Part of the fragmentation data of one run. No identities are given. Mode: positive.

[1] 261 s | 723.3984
strong (>30%): 714.5411 723.4012
medium (5-30%): 59.0625 173.1505 670.4744
weak (<5%): 59.0512 117.0922 221.1505 233.1741 292.2264 292.2421 721.1030

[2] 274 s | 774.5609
strong (>30%): 756.5518 774.5579
medium (5-30%): 184.0729 475.2548 712.4818
weak (<5%): 183.8383 383.3312 384.3408 416.1861 476.2589 633.4990 652.4155 670.3485 714.3933 715.3717 730.4778 757.5967

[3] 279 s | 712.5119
strong (>30%): 712.5131
medium (5-30%): 88.1131
weak (<5%): 59.0635 305.2709 322.2983 413.2642 414.2631 615.4805 625.4099 650.3616 652.3499 652.4562 676.2181 677.4243 677.4716 677.4959 710.2496 710.3662

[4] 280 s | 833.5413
strong (>30%): 833.5369
medium (5-30%): 219.1740 417.1585 524.2741 592.2635 648.3279 704.3872
weak (<5%): 163.1119 213.0925 217.1586 220.0950 260.1639 306.1072 346.1761 380.1818 468.2121 486.2215 498.2219 519.1974 546.2593 552.3499 562.3253 564.3448 575.2594 580.3395 630.3180 631.3288 686.3788 687.3890 742.4391 743.4503 759.4614 770.5056 773.4794 798.5046 816.5097

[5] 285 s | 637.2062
strong (>30%): 621.3130
medium (5-30%): 223.0530 335.1741 453.1217 509.1819 509.2199
weak (<5%): 271.2094 509.1587 565.2310 565.2475 565.2715

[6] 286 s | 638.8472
strong (>30%): 453.1222 509.1837 565.2461 621.3078
medium (5-30%): 215.1431 223.0518 271.2059 279.1147 335.1772 397.0608 622.3287
weak (<5%): 159.0806 175.0145 193.0407 205.0409 213.1635 241.0626 241.1952 243.1746 297.1251 321.0285 377.0907 433.1535 510.1871 566.2495 619.3153 622.5819 622.9397 623.3195

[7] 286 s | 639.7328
strong (>30%): 510.1875 566.2496 622.3111
medium (5-30%): 223.0519 224.0555 271.2060 272.2094 279.1147 280.1180 335.1775 336.1813 453.1221 454.1261 509.1844 565.2469 621.3099 623.9460
weak (<5%): 215.1432 216.1466 241.0630 242.1988 243.1741 244.1779 297.1253 298.1289 397.0612 398.0636 433.1538 434.1576 620.3196 623.3603 623.5877 623.7330 623.7774 624.1409 624.3270

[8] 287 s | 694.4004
strong (>30%): 694.3990
medium (5-30%): 74.0979 579.5319 621.3170
weak (<5%): 184.0713 223.0621 279.1174 377.0864 509.1898 565.2421 621.2830 692.1757

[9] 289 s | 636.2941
strong (>30%): 565.2620 619.2937 621.3063
medium (5-30%): 223.0420 321.1671 335.1781 337.1525 509.1706 509.1946 622.3144
weak (<5%): 115.1093 219.1768

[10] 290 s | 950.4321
strong (>30%): 621.3080 950.4384
medium (5-30%): 453.1241 511.1964 565.2556 638.3302
weak (<5%): 241.1978 279.1135 280.1171 295.2281 313.1407 330.2630 335.1678 335.1898 397.0590 434.1494 455.1306 477.8268 509.1827 509.2006 510.1706 510.1927 565.2264 567.2578 623.3205 623.3693 640.2853 643.2980 659.2691 719.3014 774.3391 844.2181 888.2740 889.3932 890.2963 892.2534

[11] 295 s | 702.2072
strong (>30%): 355.0684 371.1022 445.1172 702.2092
medium (5-30%): 223.0614 281.0510 297.0847 341.0214 359.0264 429.0874 463.1311 667.1723
weak (<5%): 73.0481 149.0436 184.0694 207.0323 225.0374 241.0755 266.9891 267.0030 268.9758 285.0097 299.0622 315.1015 324.9924 389.1164 429.1282 503.1058 519.1226 519.1467 580.0248 643.2870 644.2900

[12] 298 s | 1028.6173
strong (>30%): 621.3087 638.3363
medium (5-30%): 565.2472 1028.6132
weak (<5%): 335.1756 391.2831 509.1830

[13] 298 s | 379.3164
strong (>30%): 214.9554 379.3168
medium (5-30%): 149.0255 172.9403 232.9667 256.9685 258.9477 258.9668 276.9591
weak (<5%): 55.0551 98.9749 196.9500 249.0688 257.0035 257.9603 260.9554 263.2551 274.9706 274.9929 275.0108 292.9067 292.9961 318.9795 318.9901

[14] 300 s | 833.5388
strong (>30%): 816.5201 833.5425
medium (5-30%): 219.1738 324.1219 380.1850 486.2269 542.2859 580.3355 598.3482 704.3888 760.4602 773.5139
weak (<5%): 163.1117 184.0755 334.1827 352.1830 355.0694 356.0697 401.1974 414.2648 415.2794 443.2408 542.2596 545.2576 592.2576 625.2692 644.2976 648.3352 650.5367 686.3769 704.4202 704.4401 760.4940 771.5071 798.4808 815.5529

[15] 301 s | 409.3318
strong (>30%): 149.0223 150.0266 392.2888 409.3342
medium (5-30%): 71.0875 167.0347 280.1656
weak (<5%): 57.0712 105.0716 121.1009 151.0718 163.0712 165.0879 167.0443 168.0357 177.0774 179.1040 195.1040 205.1175 219.1436 251.1630 261.1418 279.1645 289.2246 293.2081 390.9004

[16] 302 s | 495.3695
strong (>30%): 419.3507 495.3649
medium (5-30%): 125.0615 153.0541 363.3291 413.2625
weak (<5%): 121.0659 165.0924 169.0518 225.1061 293.2455 374.9481 392.9414 413.2893

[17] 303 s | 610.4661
strong (>30%): 165.0904 355.0671 431.3868 610.4610
medium (5-30%): 266.9952 281.0510 593.4094 593.4230
weak (<5%): 221.0800 221.0888 268.9734 275.0449 400.9918 490.2449 490.2652

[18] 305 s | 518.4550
strong (>30%): 88.1120 385.2197 399.2722 406.2339 406.2591 415.2606 421.3669 431.3549 438.3757 483.3825 501.2927
medium (5-30%): 59.0630 83.0977 100.1155 104.1049 257.1098 421.3394 501.3479

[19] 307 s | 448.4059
strong (>30%): 430.3950 448.4033
medium (5-30%): 297.2780 367.3326 415.3748
weak (<5%): 117.0688 164.1065 165.1065 175.0935 175.1112 181.0255 191.1006 192.1116 203.1243 204.1376 285.2580 334.3073 348.2408 348.7440 348.7612 357.2476 358.2506 402.3720 413.3372 428.3871 429.0322 429.3860 433.4342

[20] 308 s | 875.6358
strong (>30%): 413.2661
medium (5-30%): 485.3641 875.6330
weak (<5%): 301.1365 414.0319 675.5482 681.5689 694.5257 697.5167 698.5298 700.8499 814.4948 844.4830 855.4834

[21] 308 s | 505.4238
strong (>30%): 463.3721 505.4244
medium (5-30%): 139.0913 319.2231 445.3651 445.3919 487.3733 487.4091
weak (<5%): 149.0221 179.0665 231.1415 463.4009

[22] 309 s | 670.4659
strong (>30%): 385.2887 519.3725 653.4388 670.4722
medium (5-30%): 119.0870 239.2329 279.0924 501.3540
weak (<5%): 81.0303 83.0854 95.0866 97.1051 129.0582 135.0787 257.2455 280.0935 367.2998 517.3480

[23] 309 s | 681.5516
strong (>30%): 622.4778 639.3210 681.5518
medium (5-30%): 331.1300 433.1531 498.4888 583.2538
weak (<5%): 175.0179 231.0760 321.0235 369.1896 377.0627 377.0899 387.1965 468.4746 469.1089 474.4689 492.4803 498.5314 561.3497 620.4723 621.3079 647.5036 664.4325 664.4536 679.3690

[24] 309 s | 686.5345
strong (>30%): 638.4415 675.5422 686.5323
medium (5-30%): 184.0738 220.1909 391.2863 492.4886 514.4598 638.4716
weak (<5%): 124.9976 184.0956 391.3006 411.2452 431.0853 440.7990 474.4642 514.4816 675.4900

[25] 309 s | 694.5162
strong (>30%): 694.5192
medium (5-30%): 474.4656 492.4765 579.5329 664.9798
weak (<5%): 86.0982 236.2331 273.9580 279.0953 280.2601 327.2907 346.0097 364.0243 418.2092 448.7830 492.4988 579.5739 602.9889 692.2808 692.3031

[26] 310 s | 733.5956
strong (>30%): 184.0745 675.5406
weak (<5%): 104.1098

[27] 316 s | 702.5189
strong (>30%): 184.0738
medium (5-30%): 185.0767
weak (<5%): 86.0975 125.0002 684.5524 700.3145

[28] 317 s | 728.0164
strong (>30%): 728.0197
medium (5-30%): 184.0733 469.2769 500.4844 518.4894 540.4703 698.4797
weak (<5%): 86.0962 185.0759 262.2457 301.9243 360.9883 430.7387 518.2682 518.5150 664.4438 664.4628 667.4827 668.4720 668.5140 689.4921 695.4066 695.4260 719.0300

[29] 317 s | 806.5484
strong (>30%): 806.5541
medium (5-30%): 184.0729 537.3371 621.4287 650.4349 661.4651
weak (<5%): 222.0868 341.1312 354.1319 424.2169 477.3239 478.3345 494.2959 550.3491 550.3696 578.3798 606.4094 621.5359 621.5594 648.4124 649.4324 650.4615 653.4298 660.4554 662.4757 665.4821 666.4193 689.4645 706.4478 720.5503 724.5494 724.5659 748.5425 760.5495 789.4964 804.0049

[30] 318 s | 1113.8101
strong (>30%): 723.5375 1113.8055
medium (5-30%): 664.4728 701.5569 702.5652 724.5462 1082.8073
weak (<5%): 86.0966 184.0714 500.4780 518.4969 540.4690 541.4733 592.5242 665.4547 703.5709 707.5581 713.5419 714.0452 721.2646 725.5500 736.8636 802.5172 1052.7412 1053.2323 1082.2688 1082.3208 1082.8578

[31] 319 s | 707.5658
strong (>30%): 707.5657
medium (5-30%): 524.5014 648.4918
weak (<5%): 184.0731 494.4942 500.4810 518.4879

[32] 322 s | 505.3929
strong (>30%): 167.0720 427.3563 445.3642 505.3891
medium (5-30%): 59.0633 151.0710 165.0871 209.0780 399.3594 403.3550 417.3563 475.2897 487.3920 488.3034
weak (<5%): 69.0731 83.0902 137.0576 189.0910 191.1060 203.1083 217.1199 221.1558 362.9260 384.9464 408.3777 428.3611 457.3625 487.3737

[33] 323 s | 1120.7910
strong (>30%): 720.5354 721.0357 1120.7891
medium (5-30%): 500.4350 518.5019 822.5136 1089.7874
weak (<5%): 500.4738 518.4815 540.4789 690.9967 691.5082 701.5658 707.5677 720.5776 721.0820 721.5365 722.5217 723.5391 723.5561 724.5205 724.5508 823.4993 863.4801 863.5122 864.4924 878.5068 954.4173 974.6584 998.4349 998.4827 998.5234 1060.5195 1072.8115 1090.7896 1090.8246

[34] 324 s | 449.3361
strong (>30%): 59.0632 449.3352
medium (5-30%): 432.3611
weak (<5%): 329.1782 344.9426 419.2424 432.3412

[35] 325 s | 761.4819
strong (>30%): 184.0718 219.1781 432.3557 688.3926 761.4814
medium (5-30%): 104.0291 506.1223 578.4910 701.5540 744.4598
weak (<5%): 185.0832

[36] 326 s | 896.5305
strong (>30%): 601.3474 896.5353
medium (5-30%): 633.3414 723.5542 822.4863 822.5067 866.5482
weak (<5%): 370.1762 383.1759 431.3385 431.3660 433.3586 582.2634 582.2864 602.3600 633.3077 646.3743 676.3924 764.4164 764.4324 836.4757 836.5308 836.5717 861.5248 866.5695 879.5258

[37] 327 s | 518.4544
strong (>30%): 88.1133 518.4554
medium (5-30%): 431.3509
weak (<5%): 88.0781 165.0964 167.0680 181.0898 399.2787 458.2604

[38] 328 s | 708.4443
strong (>30%): 88.1125 455.7950 488.4854 506.5023 621.3482 678.9922
medium (5-30%): 86.1014 88.1257 184.0740 250.2553 280.2593 280.2735 621.3356 647.2012 679.0244

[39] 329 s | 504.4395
strong (>30%): 431.3535 469.3683
medium (5-30%): 74.0977 81.0683 133.0821 149.0210 165.0996 167.0712 385.2524 391.3079 407.3246 411.9148 413.2291 444.3778

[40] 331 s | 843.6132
strong (>30%): 453.3330
medium (5-30%): 187.0351 397.2891 413.2622
weak (<5%): 184.0705 285.1682 379.2345 380.2163 397.3122 413.2806 431.3416 453.3688 453.3891 711.5312 755.5422 756.5322

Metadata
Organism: Homo sapiens
Study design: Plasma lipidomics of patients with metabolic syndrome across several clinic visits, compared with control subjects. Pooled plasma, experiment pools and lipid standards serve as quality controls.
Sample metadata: time: visit 4; material: plasma; clinical group: metabolic syndrome
Data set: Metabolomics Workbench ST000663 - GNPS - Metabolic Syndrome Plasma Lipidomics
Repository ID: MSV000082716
